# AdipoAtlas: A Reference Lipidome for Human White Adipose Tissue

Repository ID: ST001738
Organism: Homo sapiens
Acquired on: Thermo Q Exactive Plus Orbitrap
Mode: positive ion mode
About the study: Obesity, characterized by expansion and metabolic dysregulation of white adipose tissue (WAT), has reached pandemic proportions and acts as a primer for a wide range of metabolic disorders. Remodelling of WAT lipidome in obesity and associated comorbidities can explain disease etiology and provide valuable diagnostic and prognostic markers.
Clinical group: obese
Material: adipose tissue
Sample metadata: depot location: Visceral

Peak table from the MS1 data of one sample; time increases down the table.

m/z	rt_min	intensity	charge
214.084	18.13	1.6e6	-
160.023	18.13	8.2e5	-
214.095	18.13	1.8e6	-
146.980	18.14	3.0e6	-
795.574	18.14	1.7e6	-
809.652	18.14	1.6e6	1
770.560	18.14	1.1e6	-
786.637	18.14	1.0e6	1
159.030	18.17	1.0e6	-
214.084	18.18	1.5e6	-
794.568	18.19	5.1e5	-
146.980	18.20	2.7e6	-
199.189	18.21	1.5e6	-
786.638	18.21	1.2e6	-
789.609	18.22	5.3e6	-
146.980	18.24	3.1e6	-
748.584	18.25	4.2e6	1
118.065	18.25	2.2e6	-
790.612	18.25	8.1e5	1
798.093	18.25	6.2e5	1
196.648	18.25	5.7e5	-
809.083	18.26	2.5e6	1
184.073	18.26	2.0e6	-
114.092	18.26	1.5e6	-
876.569	18.27	3.9e6	1
824.555	18.27	1.7e6	1
118.065	18.28	2.1e6	-
141.000	18.29	4.6e6	-
159.011	18.30	2.0e6	-
750.591	18.30	5.7e5	1
184.073	18.31	1.7e6	-
753.562	18.31	1.0e6	1
755.603	18.32	5.6e5	1
149.023	18.32	1.9e6	-
752.558	18.33	2.3e6	-
212.074	18.33	2.3e6	-
810.585	18.33	9.9e5	-
744.553	18.34	4.1e6	1
733.621	18.34	2.6e6	-
214.085	18.34	1.3e6	-
118.065	18.35	2.1e6	-
586.541	18.35	5.3e5	-
141.000	18.36	5.1e6	-
214.084	18.36	1.7e6	-
149.023	18.37	2.0e6	-
639.495	18.38	1.8e6	1
734.624	18.38	1.3e6	1
541.483	18.38	8.9e5	1
786.638	18.38	7.3e5	1
766.535	18.38	6.3e5	1
579.438	18.39	1.2e6	-
777.562	18.39	6.3e5	-
184.073	18.39	1.5e6	-
285.242	18.40	3.0e6	1
612.556	18.41	3.0e6	1
567.498	18.41	3.0e6	-
634.540	18.41	2.8e6	1
776.558	18.41	1.4e6	-
1157.977	18.41	5.4e5	-
605.454	18.42	4.2e6	1
339.289	18.42	3.0e6	1
591.486	18.42	2.9e6	-
118.065	18.42	1.9e6	-
214.095	18.42	1.6e6	-
524.540	18.42	1.3e6	1
1129.955	18.42	1.1e6	1
660.555	18.43	4.1e6	1
313.273	18.44	5.9e6	1
665.511	18.44	2.8e6	-
215.089	18.44	1.9e6	-
686.571	18.44	8.5e5	-
657.467	18.44	6.5e5	-
311.258	18.45	5.5e6	1
568.502	18.45	1.2e6	1
796.621	18.45	1.2e6	-
102.092	18.46	2.6e6	-
1155.971	18.46	1.6e6	1
1181.986	18.46	1.0e6	1
118.065	18.47	2.1e6	-
149.023	18.48	2.1e6	-
177.055	18.49	2.2e6	-
691.526	18.49	6.1e5	1
146.980	18.50	3.3e6	1
103.956	18.50	1.2e6	-
666.514	18.51	1.2e6	-
772.611	18.51	8.1e5	1
550.555	18.51	3.9e6	1
102.092	18.51	3.1e6	-
747.598	18.51	8.2e5	1
820.621	18.51	6.2e5	-
745.618	18.52	2.5e6	1
766.571	18.53	4.5e6	-
149.023	18.53	2.1e6	-
184.073	18.53	1.4e6	-
746.595	18.54	4.1e6	-
572.537	18.54	8.3e5	1
767.602	18.54	5.6e5	1
768.576	18.54	5.0e5	-
214.084	18.55	1.5e6	-
159.011	18.57	2.1e6	-
160.023	18.57	6.6e5	-
767.575	18.59	2.1e6	-
720.579	18.59	1.9e6	1
835.601	18.59	1.0e6	-
741.559	18.59	1.0e6	-
816.587	18.59	9.6e5	-
146.980	18.60	3.4e6	-
834.597	18.62	2.2e6	-
184.073	18.62	1.5e6	-
724.524	18.62	1.0e6	1
817.590	18.62	6.2e5	-
683.483	18.62	5.7e5	1
631.469	18.63	4.1e6	1
740.556	18.63	2.0e6	-
577.510	18.63	1.5e6	-
770.568	18.63	9.1e5	1
796.582	18.63	7.4e5	-
1209.006	18.63	6.6e5	-
797.652	18.63	6.4e5	-
445.970	18.63	5.8e5	-
618.505	18.63	5.1e5	-
102.092	18.64	2.2e6	-
729.561	18.64	1.1e6	1
159.030	18.64	1.0e6	-
594.517	18.64	8.9e5	-
102.092	18.64	2.9e6	-
184.073	18.64	1.1e6	-
638.572	18.65	2.5e6	-
703.546	18.66	2.7e6	1
114.092	18.66	1.5e6	-
214.084	18.67	1.3e6	-
1208.002	18.67	5.4e5	-
593.514	18.69	2.1e6	-
619.529	18.69	1.7e6	1
657.485	18.70	2.7e6	1
214.084	18.70	1.6e6	-
337.273	18.71	3.9e6	1
664.587	18.71	2.2e6	1
639.576	18.71	1.4e6	-
184.073	18.71	1.1e6	-
430.380	18.71	1.1e6	1
771.635	18.71	8.5e5	1
822.637	18.71	8.1e5	1
573.528	18.71	5.1e5	-
102.092	18.72	3.3e6	-
774.540	18.72	2.3e6	-
212.074	18.72	2.2e6	-
118.065	18.72	2.1e6	-
537.487	18.72	1.2e6	-
603.525	18.72	6.3e5	-
177.055	18.74	2.4e6	-
184.073	18.75	1.1e6	-
775.543	18.75	1.0e6	-
778.574	18.76	1.1e6	1
796.522	18.76	5.7e5	1
538.491	18.76	5.1e5	1
572.525	18.77	1.2e6	-
141.000	18.78	4.9e6	-
146.980	18.81	3.4e6	-
214.095	18.81	1.4e6	-
118.065	18.82	2.1e6	-
769.591	18.83	1.1e6	-
214.084	18.84	1.7e6	-
102.092	18.85	3.1e6	-
742.572	18.85	1.5e6	1
722.596	18.85	1.1e6	-
758.221	18.86	9.9e5	-
768.588	18.87	2.5e6	-
548.540	18.87	8.0e5	1
818.603	18.88	6.1e5	1
588.532	18.89	2.6e6	1
149.023	18.89	2.3e6	-
792.587	18.89	1.8e6	1
759.222	18.89	6.0e5	-
796.621	18.90	3.9e6	-
146.980	18.90	3.6e6	-
838.631	18.90	2.7e6	1
566.551	18.90	2.1e6	1
800.616	18.90	1.2e6	-
288.922	18.90	5.1e5	-
105.954	18.91	6.4e5	-
728.558	18.92	5.0e6	1
797.624	18.92	1.8e6	-
750.540	18.93	1.2e6	-
667.527	18.93	1.0e6	1
184.073	18.93	9.0e5	-
801.619	18.93	5.2e5	-
214.085	18.94	1.8e6	-
662.572	18.95	8.0e5	1
141.000	18.96	5.2e6	-
177.055	18.96	2.4e6	-
730.565	18.96	5.7e5	-
751.544	18.97	5.2e5	-
146.980	18.98	3.4e6	-
644.597	18.98	6.0e5	1
570.547	18.98	5.3e5	-
614.548	19.01	2.1e6	1
592.566	19.01	1.7e6	1
577.480	19.01	1.5e6	1
605.584	19.01	1.2e6	1
666.579	19.01	1.0e6	1
798.636	19.01	6.5e5	1
574.556	19.01	5.6e5	1
603.496	19.02	3.5e6	1
629.511	19.02	1.8e6	1
563.503	19.02	1.4e6	1
619.470	19.02	6.8e5	1
299.258	19.02	6.5e5	-
589.519	19.02	5.4e5	1
598.540	19.02	2.7e6	1
146.980	19.05	3.3e6	-
118.065	19.05	2.0e6	-
813.674	19.06	3.5e6	1
591.496	19.06	2.1e6	1
624.556	19.06	1.3e6	1
214.095	19.08	1.6e6	-
146.980	19.09	3.1e6	-
942.694	19.09	2.4e6	-
184.073	19.09	2.0e6	-
901.637	19.09	8.7e5	1
969.713	19.09	7.2e5	-
118.065	19.09	2.1e6	-
214.084	19.09	1.8e6	-
943.697	19.11	1.4e6	1
968.709	19.11	1.0e6	-
184.073	19.12	2.1e6	-
587.544	19.14	7.8e5	-
814.631	19.16	4.0e6	1
219.174	19.16	1.1e6	-
184.073	19.17	2.8e6	1
878.585	19.17	2.5e6	1
785.586	19.17	8.5e5	-
849.606	19.17	8.4e5	1
758.605	19.17	7.4e5	-
797.592	19.17	6.2e5	-
836.613	19.17	5.7e5	-
214.095	19.21	1.6e6	-
796.108	19.21	7.2e5	1
160.023	19.22	8.0e5	-
118.065	19.23	2.0e6	-
548.504	19.24	3.6e6	1
787.659	19.24	2.1e6	1
764.607	19.24	1.9e6	-
214.085	19.24	1.4e6	-
826.571	19.24	9.2e5	1
159.030	19.25	1.0e6	-
107.050	19.25	5.5e5	-
809.116	19.26	5.1e5	1
811.601	19.27	5.7e6	1
746.569	19.27	3.4e6	-
146.980	19.27	3.2e6	-
177.055	19.27	2.4e6	-
754.574	19.27	8.3e5	-
809.641	19.27	6.1e5	-
788.655	19.27	5.3e5	-
141.000	19.28	5.1e6	-
811.099	19.28	7.9e5	-
214.085	19.28	1.6e6	-
784.582	19.29	1.8e6	-
184.073	19.30	1.7e6	-
747.572	19.30	1.6e6	1
361.273	19.30	6.7e5	1
768.551	19.31	7.1e5	1
809.618	19.31	5.3e5	-
918.694	19.33	9.4e5	1
807.634	19.36	4.1e6	1
644.561	19.36	1.1e6	1
875.621	19.36	6.0e5	1
852.569	19.36	5.0e5	-
618.545	19.37	2.6e6	1
623.501	19.38	3.0e6	-
639.475	19.38	8.0e5	1
649.516	19.39	1.1e6	1
624.504	19.41	1.3e6	-
214.095	19.42	1.5e6	1
288.922	19.44	6.1e5	-
573.485	19.46	1.7e6	1
149.023	19.47	2.5e6	-
118.065	19.47	2.0e6	-
226.951	19.47	1.5e6	-
214.095	19.47	1.3e6	-
311.258	19.47	1.2e6	-
184.073	19.48	9.9e5	-
568.530	19.48	9.1e5	1
601.518	19.48	6.1e5	-
575.501	19.48	5.2e5	-
214.084	19.50	1.6e6	-
164.013	19.50	1.1e6	-
628.551	19.54	5.1e5	-
659.500	19.54	2.2e6	-
114.092	19.54	1.7e6	-
780.589	19.54	8.8e5	1
651.532	19.54	5.3e5	1
831.694	19.55	5.9e5	1
596.561	19.56	6.6e5	1
141.000	19.57	5.8e6	-
214.095	19.57	1.5e6	-
619.518	19.58	4.1e6	1
605.541	19.58	2.8e6	-
634.488	19.58	1.6e6	-
667.606	19.58	8.2e5	-
936.704	19.58	8.0e5	1
962.720	19.58	5.6e5	-
667.526	19.59	2.1e6	-
660.504	19.59	1.1e6	-
146.980	19.60	3.2e6	-
646.575	19.60	1.3e6	-
1238.049	19.61	1.4e6	-
1241.059	19.61	1.2e6	1
569.514	19.61	8.6e5	1
662.571	19.62	5.1e6	1
633.485	19.62	3.7e6	-
624.555	19.62	2.4e6	1
621.545	19.62	2.4e6	1
666.602	19.62	2.3e6	-
662.511	19.62	1.8e6	1
669.612	19.62	1.7e6	1
986.720	19.62	1.7e6	1
1213.037	19.62	1.7e6	1
608.551	19.62	1.6e6	-
595.547	19.62	1.2e6	-
337.273	19.62	1.2e6	1
570.545	19.62	8.6e5	1
341.305	19.62	7.8e5	1
647.579	19.62	7.0e5	-
714.524	19.62	6.0e5	1
1240.056	19.62	5.8e5	-
668.530	19.63	8.9e5	1
620.561	19.63	6.7e5	-
776.615	19.63	5.2e5	-
214.085	19.65	1.4e6	-
1239.052	19.65	1.0e6	-
597.536	19.65	5.2e5	-
1212.033	19.66	2.1e6	-
1186.018	19.66	6.4e5	1
594.545	19.66	2.6e6	-
685.498	19.66	1.0e6	-
612.584	19.68	5.6e5	-
215.089	19.69	1.9e6	-
761.653	19.69	7.4e5	1
552.571	19.69	5.1e5	1
591.496	19.70	5.0e6	1
640.588	19.70	2.2e6	-
160.023	19.70	9.2e5	-
214.084	19.71	1.7e6	-
159.030	19.71	1.1e6	-
599.501	19.71	7.6e5	-
121.966	19.72	6.2e5	-
146.980	19.73	3.6e6	-
141.000	19.73	5.6e6	-
214.095	19.73	1.6e6	-
102.092	19.75	2.4e6	-
664.587	19.75	1.1e6	-
607.469	19.75	6.0e5	1
630.618	19.75	5.4e5	-
600.569	19.76	1.7e6	1
118.065	19.77	1.8e6	-
214.084	19.78	2.0e6	-
669.542	19.79	1.5e6	-
665.591	19.79	5.2e5	-
214.095	19.79	1.8e6	-
773.652	19.81	5.5e6	-
114.092	19.81	1.6e6	-
775.659	19.81	6.6e5	1
670.546	19.81	6.5e5	-
166.011	19.81	5.8e5	-
149.023	19.82	2.5e6	-
177.055	19.84	2.8e6	-
774.655	19.84	2.5e6	-
102.092	19.84	2.4e6	-
795.634	19.84	1.2e6	1
620.597	19.84	9.3e5	-
994.715	19.85	1.6e6	-
103.956	19.86	1.2e6	-
752.555	19.88	6.0e5	1
730.574	19.89	2.2e6	1
972.734	19.89	1.1e6	1
801.674	19.89	8.6e5	-
995.719	19.90	1.0e6	1
822.653	19.90	8.3e5	-
141.000	19.91	5.3e6	-
214.095	19.91	1.5e6	-
102.092	19.92	2.8e6	-
772.621	19.92	3.5e6	1
684.569	19.92	1.6e6	1
631.527	19.92	8.7e5	1
626.572	19.92	7.9e5	1
600.556	19.92	5.5e5	-
802.631	19.92	5.2e5	-
1315.205	19.93	7.7e5	1
794.603	19.93	5.2e5	1
628.602	19.94	2.6e6	1
212.074	19.95	2.3e6	-
199.189	19.95	1.8e6	1
1314.201	19.96	7.6e5	-
605.511	19.96	7.2e5	-
146.980	19.98	3.6e6	-
118.065	19.98	2.0e6	-
821.650	19.99	1.6e6	-
746.605	19.99	6.6e5	-
